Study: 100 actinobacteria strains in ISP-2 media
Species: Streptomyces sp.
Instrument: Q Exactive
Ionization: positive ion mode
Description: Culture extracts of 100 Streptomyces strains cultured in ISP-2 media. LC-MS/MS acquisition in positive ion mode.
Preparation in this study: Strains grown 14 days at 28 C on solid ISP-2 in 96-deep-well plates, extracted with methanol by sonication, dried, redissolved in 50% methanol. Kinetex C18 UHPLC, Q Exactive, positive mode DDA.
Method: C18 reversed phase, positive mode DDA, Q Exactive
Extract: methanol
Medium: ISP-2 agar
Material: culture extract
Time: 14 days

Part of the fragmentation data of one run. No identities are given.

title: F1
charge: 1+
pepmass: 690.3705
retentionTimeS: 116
moz: [654.3478, 401.2400, 373.1724, 355.1619, 312.1922, 301.1956, 300.1922, 272.1245, 254.1138, 211.1444, 203.1393, 189.0872, 185.0923, 183.1495, 129.1024]
intensity: [0.041, 0.073, 0.242, 0.063, 0.050, 0.092, 1.000, 0.093, 0.085, 0.565, 0.088, 0.096, 0.152, 0.285, 0.053]

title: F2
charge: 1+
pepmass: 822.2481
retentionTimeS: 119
moz: [822.2488, 779.2230, 778.2220, 686.2327, 643.2076, 642.2064, 615.1262, 588.1263, 585.1879, 582.1847, 555.1054, 525.1625, 480.1174, 479.1105, 477.0964, 457.1259, 420.0970, 402.0861, 363.0750, 336.0278, 217.1187, 129.1022]
intensity: [0.165, 0.084, 0.216, 0.384, 0.133, 1.000, 0.070, 0.141, 0.136, 0.111, 0.099, 0.104, 0.093, 0.090, 0.078, 0.245, 0.203, 0.070, 0.083, 0.079, 0.098, 0.076]

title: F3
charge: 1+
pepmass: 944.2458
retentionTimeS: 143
moz: [944.2465, 922.0266, 900.2159, 882.2083, 768.7880, 764.2056, 755.1301, 707.1826, 690.1795, 620.1257, 591.1168, 590.1156, 580.4071, 574.1201, 520.2012, 499.0749, 375.0143, 331.7756, 263.1391, 245.1134, 212.1030, 129.1021]
intensity: [1.000, 0.068, 0.146, 0.235, 0.066, 0.074, 0.099, 0.211, 0.189, 0.127, 0.084, 0.188, 0.068, 0.099, 0.219, 0.087, 0.073, 0.075, 0.094, 0.215, 0.065, 0.090]

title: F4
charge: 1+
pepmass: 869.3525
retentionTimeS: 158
moz: [301.1873, 274.1400, 257.1331, 256.1294, 231.0978, 214.1188, 131.0816]
intensity: [0.044, 0.253, 0.056, 1.000, 0.088, 0.104, 0.048]

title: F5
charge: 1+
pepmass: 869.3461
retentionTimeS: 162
moz: [470.1667, 366.1297, 301.1873, 274.1400, 257.1331, 256.1295, 231.0980, 214.1188, 213.0868, 159.0920, 145.0973, 129.1022]
intensity: [0.050, 0.050, 0.213, 0.244, 0.056, 1.000, 0.079, 0.083, 0.043, 0.044, 0.040, 0.072]

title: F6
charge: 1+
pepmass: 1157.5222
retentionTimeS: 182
moz: [760.3618, 648.2818, 647.2791, 630.2522, 629.2676, 611.2562, 550.2260, 515.2246, 511.2515, 497.2155, 494.2242, 483.2561, 466.2300, 428.1936, 398.1673, 396.2248, 381.1404, 341.1614, 284.1398, 284.1243, 283.1404, 256.1446]
intensity: [0.075, 0.116, 1.000, 0.168, 0.090, 0.052, 0.061, 0.059, 0.306, 0.065, 0.062, 0.071, 0.046, 0.120, 0.252, 0.124, 0.048, 0.126, 0.272, 0.068, 0.085, 0.118]

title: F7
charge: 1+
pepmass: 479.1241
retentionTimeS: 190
moz: [404.0915, 333.0736, 332.0703, 304.0753, 247.0538, 233.0593, 179.0486, 145.0478, 144.0445]
intensity: [0.106, 0.044, 0.471, 0.096, 0.124, 0.135, 0.054, 0.043, 1.000]

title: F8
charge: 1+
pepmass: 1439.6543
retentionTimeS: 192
moz: [1439.6550, 928.4490, 907.4318, 851.2955, 794.3424, 775.6276, 660.3421, 650.2070, 536.9996, 533.2370, 512.2102, 440.2266, 386.8376, 344.0030, 244.1843, 216.1049, 159.9625, 157.0155]
intensity: [1.000, 0.039, 0.029, 0.023, 0.038, 0.028, 0.026, 0.023, 0.027, 0.050, 0.191, 0.043, 0.022, 0.022, 0.022, 0.022, 0.046, 0.028]

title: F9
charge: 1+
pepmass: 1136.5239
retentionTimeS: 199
moz: [923.4137, 826.4385, 825.4359, 807.4274, 709.3884, 625.3196, 610.3201, 593.2943, 542.3193, 527.2101, 496.2770, 480.2107, 478.2658, 468.2825, 429.2350, 397.2085, 369.2133, 365.1821, 312.1556, 284.1243, 201.1235, 155.0816]
intensity: [0.253, 0.164, 1.000, 0.084, 0.111, 0.158, 0.139, 0.065, 0.057, 0.065, 0.429, 0.061, 0.072, 0.144, 0.115, 0.730, 0.227, 0.049, 0.093, 0.593, 0.081, 0.069]

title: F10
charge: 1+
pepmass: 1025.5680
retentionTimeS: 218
moz: [828.4329, 827.4303, 782.4641, 781.4611, 753.4665, 682.3928, 653.4025, 584.3272, 583.3243, 566.2973, 555.3297, 554.3342, 486.2715, 472.2925, 455.2656, 453.2135, 427.2706, 355.1614, 342.1814, 245.1130, 148.0605, 120.0809]
intensity: [0.195, 1.000, 0.042, 0.267, 0.067, 0.172, 0.068, 0.074, 0.619, 0.049, 0.062, 0.064, 0.078, 0.085, 0.215, 0.053, 0.068, 0.065, 0.174, 0.094, 0.044, 0.050]

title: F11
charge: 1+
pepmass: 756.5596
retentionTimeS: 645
moz: [756.5494, 714.5141, 713.5110, 700.4612, 699.4568, 616.5367, 615.5331, 602.4802, 601.4797, 594.5547, 593.5509, 415.2221, 331.2614, 226.9518, 164.0085, 120.9663]
intensity: [0.041, 0.053, 0.132, 0.092, 0.230, 0.191, 0.620, 0.047, 0.150, 0.125, 0.505, 0.061, 0.093, 0.156, 1.000, 0.510]
